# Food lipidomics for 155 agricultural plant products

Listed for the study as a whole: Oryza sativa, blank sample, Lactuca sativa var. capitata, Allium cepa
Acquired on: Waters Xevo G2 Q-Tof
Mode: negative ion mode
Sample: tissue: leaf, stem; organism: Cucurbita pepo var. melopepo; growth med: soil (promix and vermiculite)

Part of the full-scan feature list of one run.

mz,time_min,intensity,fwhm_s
299.8678,1.62,2.3e2,2
100.9337,1.62,5.1e2,1
564.3305,1.62,3.5e2,2
134.8694,1.62,2.4e2,3
322.7132,1.62,4.6e2,6
297.8763,1.62,2.0e2,2
255.8235,1.63,3.8e2,2
189.8621,1.63,2.5e2,2
137.0083,1.64,3.0e2,1
199.8059,1.64,2.6e2,3
187.8609,1.64,2.0e2,2
337.2105,1.64,2.0e2,4
261.8916,1.64,5.3e2,3
142.8845,1.64,3.2e2,3
324.7166,1.64,2.3e2,3
295.0427,1.64,2.3e2,2
671.4677,1.64,2.1e2,1
303.9436,1.65,2.4e2,3
341.0471,1.66,2.0e2,1
322.7181,1.66,3.8e2,2
189.8595,1.66,2.8e2,2
670.4632,1.67,3.4e2,4
134.8646,1.67,3.0e2,6
197.8080,1.67,6.5e2,4
210.9535,1.67,3.5e2,2
134.8676,1.67,3.3e2,3
132.8692,1.68,3.6e2,2
187.8647,1.68,2.7e2,2
182.8368,1.68,2.6e2,4
521.3123,1.68,2.5e2,2
263.8909,1.68,5.0e2,2
257.8210,1.68,4.4e2,3
255.8235,1.69,4.4e2,3
483.2713,1.70,4.7e2,3
261.8884,1.70,4.1e2,2
124.0532,1.70,3.7e2,2
252.9978,1.70,3.0e2,2
199.8086,1.70,2.0e2,2
195.8109,1.70,4.7e2,3
521.3241,1.70,3.0e2,2
125.8757,1.70,2.4e2,3
476.2735,1.71,6.5e2,3
297.8675,1.71,2.8e2,2
189.8575,1.71,2.7e2,1
187.8635,1.72,5.5e2,2
669.4483,1.72,5.3e2,4
264.8949,1.72,2.9e2,2
564.3317,1.72,2.5e2,3
102.9511,1.72,2.0e2,1
100.9352,1.72,4.1e2,2
324.7135,1.73,2.4e2,2
223.8413,1.73,2.7e2,1
320.7204,1.74,6.0e2,1
197.8056,1.74,7.7e2,3
261.8933,1.74,4.6e2,5
142.8834,1.74,3.6e2,3
206.9740,1.74,2.2e2,2
381.2310,1.75,3.7e2,3
339.2013,1.75,7.7e2,5
669.4574,1.75,6.6e2,3
132.8691,1.75,3.2e2,3
189.8593,1.75,2.7e2,4
123.0568,1.75,2.0e2,2
299.8670,1.76,2.1e2,2
598.3158,1.77,3.1e2,3
106.0447,1.77,3.0e2,2
144.8819,1.78,3.1e2,7
297.8740,1.79,6.4e2,4
322.7200,1.79,2.6e2,5
252.9955,1.79,2.4e2,7
160.8401,1.80,3.8e2,6
255.8223,1.81,6.3e2,5
341.0464,1.81,1.9e2,4
162.8410,1.82,5.4e2,4
197.8096,1.82,4.5e2,5
322.7124,1.83,4.9e2,2
158.9780,1.83,2.7e2,2
256.9579,1.83,2.2e2,5
134.8692,1.83,2.2e2,4
320.7156,1.83,5.3e2,5
102.9516,1.84,2.2e2,1
423.2575,1.84,2.1e2,3
320.7216,1.85,3.9e2,3
123.0553,1.85,2.5e2,2
187.8649,1.85,2.0e2,8
219.8473,1.86,7.8e2,2
670.4644,1.86,4.1e2,1
210.9512,1.86,3.8e2,3
106.0425,1.86,4.8e2,2
146.9458,1.86,3.3e2,1
199.8029,1.87,3.7e2,1
221.8474,1.88,5.9e2,3
261.8887,1.88,4.8e2,2
693.4534,1.88,3.2e2,2
480.3131,1.88,2.2e2,2
162.8349,1.89,6.3e2,3
541.3312,1.89,3.7e2,2
261.8944,1.89,3.3e2,2
160.8427,1.90,5.2e2,4
669.4490,1.90,5.2e2,7
257.8222,1.91,4.3e2,2
197.8086,1.91,6.6e2,4
552.1981,1.91,2.9e2,3
197.8095,1.91,6.1e2,7
199.8039,1.91,5.5e2,1
142.8824,1.91,4.2e2,1
162.8401,1.92,4.2e2,6
478.1149,1.92,3.8e2,2
512.0988,1.92,3.0e2,2
221.8441,1.92,6.7e2,3
476.1215,1.92,5.6e2,3
255.8229,1.92,4.5e2,3
134.8662,1.92,2.8e2,4
144.8802,1.92,2.2e2,3
299.8749,1.92,2.0e2,3
187.8592,1.93,4.6e2,2
158.9775,1.93,4.0e2,3
552.2060,1.93,3.6e2,2
671.4545,1.93,4.6e2,2
374.3164,1.94,4.9e2,3
485.2815,1.95,5.4e2,5
162.8350,1.95,4.3e2,2
691.4431,1.95,2.6e2,5
182.8398,1.96,2.7e2,2
158.9767,1.96,2.0e2,2
160.8415,1.96,4.3e2,4
512.1034,1.96,2.4e2,3
476.1186,1.97,6.5e2,4
199.8067,1.97,4.8e2,5
100.9347,1.98,5.3e2,6
255.8226,1.99,5.3e2,2
137.0093,1.99,4.0e2,2
257.8219,1.99,4.4e2,2
210.9495,1.99,2.2e2,1
110.0377,1.99,2.0e2,2
322.7186,2.00,3.6e2,2
671.4689,2.00,2.8e2,3
162.8422,2.01,4.2e2,5
106.0403,2.01,2.7e2,2
540.3312,2.01,2.2e2,2
195.8130,2.02,6.2e2,4
713.4017,2.02,2.7e2,2
134.8637,2.02,2.0e2,2
257.8183,2.02,4.4e2,5
388.2830,2.03,2.7e2,3
669.4508,2.03,5.0e2,4
691.4329,2.03,3.5e2,5
132.8702,2.03,2.0e2,4
261.8935,2.04,5.1e2,7
187.8650,2.04,2.6e2,3
144.8832,2.04,2.3e2,3
695.4711,2.04,2.1e2,1
322.7149,2.04,6.8e2,2
693.4467,2.04,3.0e2,1
396.2904,2.05,6.7e2,4
656.2035,2.05,6.3e2,4
197.8110,2.05,6.0e2,3
670.4453,2.05,5.7e2,2
657.2099,2.05,5.1e2,3
210.9527,2.05,3.1e2,2
324.7099,2.06,3.2e2,2
318.7195,2.06,2.2e2,3
669.4631,2.07,6.5e2,2
692.4490,2.07,2.8e2,3
821.4807,2.07,2.0e2,4
180.8417,2.07,8.1e2,3
263.8919,2.07,7.2e2,2
257.8223,2.07,3.8e2,3
657.2240,2.07,3.6e2,3
822.5104,2.07,2.4e2,2
100.9338,2.08,6.1e2,1
158.9767,2.08,2.1e2,2
255.8213,2.08,5.2e2,4
210.9493,2.08,2.6e2,2
768.4449,2.09,4.4e2,3
137.0089,2.09,2.8e2,3
123.0573,2.09,2.1e2,3
263.8861,2.10,3.6e2,5
199.8051,2.10,5.0e2,2
160.8444,2.10,4.5e2,3
299.8711,2.10,3.4e2,2
223.8410,2.10,3.0e2,4
221.8421,2.11,8.4e2,5
671.4614,2.11,4.6e2,5
399.9331,2.11,2.7e2,2
162.8382,2.11,5.3e2,3
180.9227,2.11,8.2e2,3
669.4466,2.11,5.6e2,3
275.2004,2.12,3.2e2,5
158.9750,2.12,2.9e2,1
206.9749,2.12,2.4e2,3
669.4538,2.12,4.4e2,3
837.5156,2.12,3.4e2,2
627.3675,2.13,4.0e2,3
656.4024,2.13,3.5e2,2
123.0593,2.14,2.0e2,3
146.9391,2.15,2.3e2,3
600.3509,2.16,5.8e2,7
299.8660,2.17,4.2e2,2
869.4673,2.17,4.1e2,4
144.8770,2.17,2.2e2,3
160.8455,2.19,3.1e2,4
600.3430,2.21,6.4e2,3
670.4494,2.21,3.7e2,2
401.0895,2.21,8.3e2,4
414.3022,2.21,4.7e2,4
671.4713,2.21,4.0e2,2
137.0077,2.21,3.1e2,2
255.8238,2.22,3.7e2,7
187.8595,2.22,2.8e2,2
322.7155,2.23,4.0e2,3
271.2285,2.23,2.9e2,2
144.8832,2.23,2.7e2,2
136.0528,2.24,3.4e2,3
320.7164,2.24,2.8e2,4
123.0576,2.24,2.1e2,1
158.9795,2.24,3.1e2,2
670.4633,2.24,2.3e2,2
263.8931,2.25,4.1e2,2
134.0378,2.25,2.0e2,2
210.9496,2.26,2.8e2,3
318.7197,2.26,2.1e2,3
182.8401,2.27,2.6e2,3
132.8648,2.27,6.5e2,2
485.2905,2.28,2.9e2,1
671.4549,2.28,3.1e2,2
221.8442,2.29,7.3e2,2
187.8647,2.29,2.4e2,3
195.8082,2.30,4.8e2,2
322.7201,2.31,3.7e2,3
257.8224,2.31,4.4e2,2
261.8912,2.31,3.5e2,2
322.7164,2.31,3.0e2,3
144.8865,2.31,2.7e2,2
259.8178,2.31,2.0e2,1
695.4629,2.31,3.9e2,2
670.4562,2.31,3.9e2,3
210.9443,2.31,3.9e2,2
697.4948,2.32,2.5e2,2
753.4447,2.32,4.8e2,3
398.3081,2.32,4.3e2,1
669.4481,2.33,8.2e2,4
320.7212,2.33,3.4e2,3
162.8418,2.34,3.4e2,2
223.8405,2.34,2.8e2,8
160.8407,2.35,3.6e2,5
406.1496,2.35,2.9e2,2
397.1096,2.35,2.2e2,4
134.8659,2.35,2.0e2,5
377.1462,2.36,6.2e2,2
498.0749,2.36,6.0e2,5
638.3707,2.36,3.9e2,2
259.8158,2.36,2.9e2,5
158.9765,2.37,4.9e2,6
378.1554,2.37,3.8e2,4
500.0732,2.37,3.6e2,3
322.7176,2.37,3.3e2,5
403.0897,2.37,2.1e2,4
480.3063,2.38,3.7e2,3
499.0700,2.38,2.2e2,4
221.8420,2.39,7.9e2,8
390.3004,2.39,4.8e2,4
423.1535,2.39,4.7e2,4
194.0807,2.39,2.7e2,4
765.4428,2.40,3.7e2,5
121.0412,2.40,2.9e2,3
607.4020,2.40,2.1e2,4
424.1509,2.41,2.1e2,4
693.4506,2.41,4.0e2,6
568.3579,2.41,2.7e2,2
782.4586,2.42,8.3e2,3
160.8447,2.42,3.7e2,4
662.4054,2.43,5.0e2,2
724.4774,2.43,4.4e2,1
199.8054,2.43,3.3e2,8
324.7141,2.43,2.0e2,2
137.0080,2.44,3.2e2,4
671.4657,2.44,4.6e2,4
691.4389,2.45,4.7e2,7
663.4151,2.45,3.3e2,2
322.7122,2.45,2.0e2,2
669.4564,2.45,6.6e2,12
263.8884,2.45,4.8e2,2
670.4510,2.45,2.9e2,2
136.0474,2.46,4.0e2,1
144.8848,2.46,2.2e2,2
259.8168,2.46,4.6e2,3
456.1406,2.47,3.0e2,3
221.8461,2.47,7.6e2,3
762.2564,2.47,4.8e2,4
199.8089,2.47,4.5e2,3
760.2474,2.47,4.0e2,1
162.8401,2.48,5.1e2,2
611.3840,2.48,2.8e2,2
162.8437,2.49,2.6e2,2
416.3219,2.49,6.8e2,2
142.8834,2.49,3.3e2,2
662.4010,2.50,2.2e2,3
160.8465,2.50,2.4e2,2
747.4738,2.51,6.5e2,4
144.8815,2.51,4.3e2,2
671.4798,2.51,4.6e2,2
158.9746,2.51,4.4e2,2
124.0543,2.51,3.9e2,2
1155.9911,2.51,3.1e2,2
841.5017,2.51,3.9e2,2
868.5277,2.51,2.4e2,2
382.1462,2.52,2.4e2,3
1156.3263,2.52,2.3e2,2
760.2511,2.52,4.1e2,4
693.4441,2.52,3.4e2,3
695.4549,2.52,2.7e2,3
135.0283,2.52,2.5e2,3
123.0593,2.52,2.3e2,3
820.2458,2.53,2.0e2,2
669.4556,2.53,8.1e2,5
636.3961,2.53,7.2e2,5
663.4288,2.53,2.6e2,3
158.9778,2.54,4.1e2,2
691.4301,2.55,6.2e2,3
670.4493,2.55,4.4e2,2
257.8227,2.55,3.7e2,3
167.8383,2.55,2.8e2,2
257.8186,2.56,5.7e2,2
199.8009,2.56,4.1e2,2
854.4844,2.56,2.5e2,3
106.0428,2.56,2.1e2,4
320.7190,2.56,3.5e2,3
383.1467,2.56,2.6e2,2
142.8824,2.56,2.1e2,2
653.4244,2.56,5.9e2,2
647.4156,2.56,4.6e2,2
857.4755,2.56,3.5e2,2
137.0097,2.56,2.6e2,2
635.4104,2.57,8.6e2,2
853.4832,2.57,3.1e2,4
158.9763,2.58,4.7e2,7
692.4350,2.58,3.7e2,2
162.8407,2.58,2.7e2,3
255.8217,2.58,6.0e2,3
160.8441,2.59,3.8e2,3
144.8776,2.59,3.0e2,2
670.4371,2.59,2.9e2,2
652.4061,2.59,2.1e2,2
142.8837,2.60,2.7e2,2
610.3690,2.60,2.6e2,2
796.4751,2.61,5.4e2,1
868.5112,2.61,5.2e2,2
635.4373,2.61,3.6e2,1
784.4847,2.62,2.5e2,3
195.8128,2.63,6.9e2,4
144.8801,2.63,2.5e2,2
199.8052,2.64,3.4e2,4
853.4771,2.64,3.4e2,2
106.0414,2.64,3.0e2,1
693.4576,2.64,5.6e2,1
223.8374,2.64,4.3e2,2
691.4348,2.64,3.9e2,4
144.8831,2.65,3.0e2,2
259.8143,2.65,2.4e2,2
671.4657,2.65,5.8e2,7
442.0770,2.65,3.4e2,2
692.4471,2.66,2.1e2,2
324.7141,2.66,2.7e2,2
120.0606,2.66,2.6e2,2
763.2377,2.67,5.6e2,2
670.4646,2.67,3.1e2,2
217.8529,2.67,2.3e2,2
952.5477,2.67,3.0e2,1
1065.5467,2.68,5.6e2,1
1003.5386,2.68,7.2e2,4
998.5696,2.68,6.5e2,3
1014.5670,2.69,8.0e2,4
635.3881,2.69,5.2e2,3
952.5882,2.69,5.0e2,2
760.2452,2.69,4.8e2,3
995.5661,2.69,3.5e2,3
761.2597,2.69,2.8e2,3
731.4518,2.69,4.3e2,2
949.5653,2.69,4.0e2,2
1015.5875,2.69,4.0e2,2
762.2448,2.69,3.5e2,3
1030.5623,2.70,3.8e2,3
670.4563,2.70,2.0e2,2
257.8189,2.70,3.7e2,2
646.4180,2.71,6.7e2,2
987.5452,2.71,5.7e2,3
223.8455,2.71,3.9e2,2
1006.5579,2.71,3.6e2,2
1015.5649,2.71,2.9e2,5
691.4293,2.72,6.0e2,4
109.0417,2.72,7.1e2,9
137.0104,2.72,4.0e2,5
855.5235,2.72,2.4e2,1
255.8241,2.73,5.5e2,4
322.7148,2.73,2.6e2,3
130.0420,2.73,2.6e2,2
267.2325,2.74,5.3e2,2
696.4777,2.74,4.8e2,2
160.8391,2.74,3.8e2,4
